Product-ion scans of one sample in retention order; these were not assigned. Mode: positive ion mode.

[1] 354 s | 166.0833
vs, > 70 % | 103.055
s, 30–70 % | 120.081
m, 10–30 % | 104.058; 121.085
w, ≤ 10 % | 91.055; 93.071; 102.044; 103.004; 105.056; 107.051; 118.064; 119.074; 119.090; 120.953; 122.093; 124.040; 125.057

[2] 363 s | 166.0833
vs, > 70 % | 103.055
s, 30–70 % | 120.081
m, 10–30 % | 105.059; 121.083
w, ≤ 10 % | 91.055; 92.057; 93.070; 98.956; 103.077; 104.056; 106.076; 107.049; 118.065; 119.071; 120.942; 133.015

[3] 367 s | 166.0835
vs, > 70 % | 103.055
s, 30–70 % | 120.081
m, 10–30 % | 104.059; 121.084
w, ≤ 10 % | 93.075; 103.004; 107.049; 108.056; 118.065; 118.967; 133.011

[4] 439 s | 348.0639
vs, > 70 % | 136.062
m, 10–30 % | 119.038; 137.063
w, ≤ 10 % | 97.956; 98.985; 129.105; 132.104; 174.994; 184.030; 192.012; 213.015

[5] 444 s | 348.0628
vs, > 70 % | 136.063
m, 10–30 % | 119.034; 137.064
w, ≤ 10 % | 98.986; 122.064; 149.008; 175.149; 181.948; 185.140; 202.074; 216.085; 235.959

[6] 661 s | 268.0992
vs, > 70 % | 136.062
m, 10–30 % | 109.029; 119.034; 137.065
w, ≤ 10 % | 91.966; 93.073; 94.044; 97.994; 98.009; 109.052; 115.963; 120.038; 132.045; 135.117; 138.040; 208.107; 244.889

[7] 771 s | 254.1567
vs, > 70 % | 195.114
s, 30–70 % | 125.071; 167.118
m, 10–30 % | 98.060; 196.116
w, ≤ 10 % | 108.082; 113.111; 122.096; 126.075; 128.067; 129.100; 136.075; 140.080; 150.090; 152.055; 154.077; 166.143; 167.001; 168.124; 185.928; 192.111; 194.124

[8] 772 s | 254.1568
vs, > 70 % | 195.114
s, 30–70 % | 125.072; 167.118
m, 10–30 % | 98.062; 196.115
w, ≤ 10 % | 95.084; 97.078; 103.055; 110.072; 119.048; 121.076; 122.119; 134.100; 135.030; 137.080; 152.055; 154.074; 161.055; 168.119; 194.980; 195.155; 206.987

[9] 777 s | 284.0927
vs, > 70 % | 152.057
m, 10–30 % | 110.036; 135.031; 153.042
w, ≤ 10 % | 107.033; 112.052; 134.047; 136.033; 136.065; 146.071; 149.110; 153.056; 154.065; 166.978

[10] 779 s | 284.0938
vs, > 70 % | 152.057
m, 10–30 % | 135.030; 153.041
w, ≤ 10 % | 110.035; 136.034; 136.064; 151.046; 153.061

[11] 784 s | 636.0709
vs, > 70 % | 136.062
m, 10–30 % | 137.067; 166.091; 227.065; 312.050; 330.060; 410.026; 524.055
w, ≤ 10 % | 115.041; 120.082; 137.044; 159.081; 167.092; 188.079; 215.072; 250.064; 250.097; 274.970; 289.020; 313.049; 326.128; 329.078

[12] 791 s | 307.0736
vs, > 70 % | 152.057
s, 30–70 % | 136.062
m, 10–30 % | 135.030
w, ≤ 10 % | 97.030; 98.034; 119.038; 136.035; 137.066; 138.061; 138.099; 153.040; 153.060; 154.064; 171.114; 178.143; 185.110; 206.981; 213.015; 232.095; 243.073; 244.172; 268.171

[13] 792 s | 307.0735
vs, > 70 % | 136.061; 152.058
m, 10–30 % | 97.029; 135.031; 153.050
w, ≤ 10 % | 113.963; 125.101; 127.041; 129.105; 134.072; 136.027; 137.063; 147.094; 174.114; 183.116; 191.074; 197.124; 210.022; 239.891; 241.084; 250.097; 251.093

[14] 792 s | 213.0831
vs, > 70 % | 125.071
m, 10–30 % | 116.075; 126.073
w, ≤ 10 % | 97.072; 124.078; 127.075; 154.064; 183.084

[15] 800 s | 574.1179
vs, > 70 % | 136.062
m, 10–30 % | 97.030; 227.065
w, ≤ 10 % | 98.029; 120.082; 137.063; 138.071; 145.047; 173.094; 184.056; 221.121; 224.043; 232.090; 261.052; 281.134; 294.075; 294.147; 302.112; 347.027; 348.067; 356.177; 440.078

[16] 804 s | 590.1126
vs, > 70 % | 152.057
m, 10–30 % | 97.029; 153.059
w, ≤ 10 % | 110.036; 112.052; 119.031; 129.109; 130.107; 135.030; 153.040; 211.063; 227.063; 244.098; 270.145; 282.141; 295.150; 296.107; 323.087; 359.193; 360.135; 361.215; 371.146

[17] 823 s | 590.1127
vs, > 70 % | 152.057
m, 10–30 % | 97.029; 153.061; 227.066
w, ≤ 10 % | 110.074; 120.079; 135.031; 147.077; 151.994; 178.119; 183.068; 195.005; 196.106; 211.067; 212.108; 215.133; 244.098; 244.135; 246.068; 332.210; 393.219; 445.203

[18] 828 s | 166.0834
vs, > 70 % | 103.056
s, 30–70 % | 120.082
m, 10–30 % | 104.058
w, ≤ 10 % | 91.054; 93.072; 102.045; 102.897; 103.949; 107.048; 117.058; 118.066; 119.076; 121.083; 122.061; 131.059; 146.056

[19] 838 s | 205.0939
vs, > 70 % | 118.066
s, 30–70 % | 115.056; 142.065; 143.073
m, 10–30 % | 91.053; 117.057; 132.080; 144.081; 146.060; 147.062; 159.094; 170.063
w, ≤ 10 % | 116.058; 117.934; 128.059; 130.066; 131.075; 140.048; 141.061; 144.044; 145.064; 155.066

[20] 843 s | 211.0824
vs, > 70 % | 168.068
s, 30–70 % | 183.092; 196.064
m, 10–30 % | 118.055; 169.070; 182.083; 197.066
w, ≤ 10 % | 91.059; 104.052; 113.109; 123.095; 124.044; 130.071; 140.047; 160.909; 167.060; 167.077; 174.983; 181.070; 184.093; 192.072

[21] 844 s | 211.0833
vs, > 70 % | 168.069
s, 30–70 % | 183.092; 196.063
m, 10–30 % | 169.071; 184.095; 197.065
w, ≤ 10 % | 116.048; 139.054; 141.058; 154.991; 155.068; 162.107; 167.062; 167.830; 178.055; 181.077; 182.086; 192.074; 193.078; 196.122

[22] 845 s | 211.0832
vs, > 70 % | 168.069
s, 30–70 % | 183.093; 196.063
m, 10–30 % | 169.072
w, ≤ 10 % | 141.060; 166.069; 167.060; 181.076; 182.084; 192.068; 193.077; 197.067

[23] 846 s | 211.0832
vs, > 70 % | 168.069
s, 30–70 % | 183.092; 196.063; 211.087
m, 10–30 % | 169.071; 184.095
w, ≤ 10 % | 181.077; 182.084; 192.066; 193.076; 194.075; 197.068

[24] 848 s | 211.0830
vs, > 70 % | 168.069
s, 30–70 % | 183.093; 196.064; 211.087
m, 10–30 % | 169.073
w, ≤ 10 % | 90.978; 104.050; 114.047; 121.044; 122.081; 123.094; 136.076; 141.051; 166.066; 167.059; 170.086; 181.080; 182.082; 184.095; 192.071; 193.078; 197.066

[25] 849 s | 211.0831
vs, > 70 % | 168.068
s, 30–70 % | 169.071; 183.091; 196.063
m, 10–30 % | 181.079; 182.084; 184.094; 197.069
w, ≤ 10 % | 101.931; 110.058; 113.081; 119.046; 135.096; 136.101; 140.052; 145.078; 158.997; 166.044; 169.992; 181.099; 192.975

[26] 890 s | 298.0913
vs, > 70 % | 136.062
m, 10–30 % | 110.072; 117.959; 119.035; 137.067; 211.147
w, ≤ 10 % | 107.049; 120.998; 121.086; 123.092; 125.063; 130.087; 145.080; 152.074; 162.091; 164.069; 165.988; 171.062; 183.111; 186.134; 209.083; 235.095

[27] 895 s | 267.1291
vs, > 70 % | 120.082
m, 10–30 % | 91.051; 103.057; 121.087; 131.056; 146.060
w, ≤ 10 % | 98.062; 101.100; 104.975; 107.045; 118.077; 122.068; 123.105; 132.040; 132.084; 148.007; 154.087; 158.083; 160.068; 160.120; 166.086; 228.066

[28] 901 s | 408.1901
vs, > 70 % | 166.086; 212.092
s, 30–70 % | 129.067; 141.103; 183.114; 187.109; 229.120
m, 10–30 % | 110.025; 110.072; 112.039; 120.078; 126.057; 130.051; 132.101; 155.115; 167.092; 169.097; 200.139; 201.123; 213.094; 225.124; 230.123

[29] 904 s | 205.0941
vs, > 70 % | 118.065
s, 30–70 % | 115.055; 132.082; 143.073; 146.061
m, 10–30 % | 91.056; 103.052; 117.060; 119.070; 130.064; 142.066; 144.081; 147.064; 170.060
w, ≤ 10 % | 76.874; 106.987; 107.088; 116.062; 140.047; 144.055; 145.082; 159.095

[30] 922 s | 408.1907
vs, > 70 % | 188.071
s, 30–70 % | 146.062; 205.095
m, 10–30 % | 159.092; 166.086; 189.074
w, ≤ 10 % | 104.052; 110.071; 112.117; 118.067; 129.104; 136.074; 147.066; 165.054; 167.117; 206.099; 212.092; 216.128; 229.121; 234.111; 244.130; 253.098

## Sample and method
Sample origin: Pseudomonas aeruginosa
Instrument: maXis
Study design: Pseudomonas aeruginosa PAO1 and a phzF2 transposon mutant were profiled by LC-MS/MS to see how the insertion changes specialized metabolite production. Mutant cultures were also supplemented with individual compounds (e.g. phenazines, quorum sensing signals) to test rescue, and the design relates to interkingdom interactions.
Preparation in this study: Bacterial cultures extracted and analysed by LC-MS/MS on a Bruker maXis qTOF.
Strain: PAO1
Genotype: wild type
Treatment: phenazine-1-carboxamide
Title: Paeruginosa PAO1 - PhzF2 metabolomics
Repository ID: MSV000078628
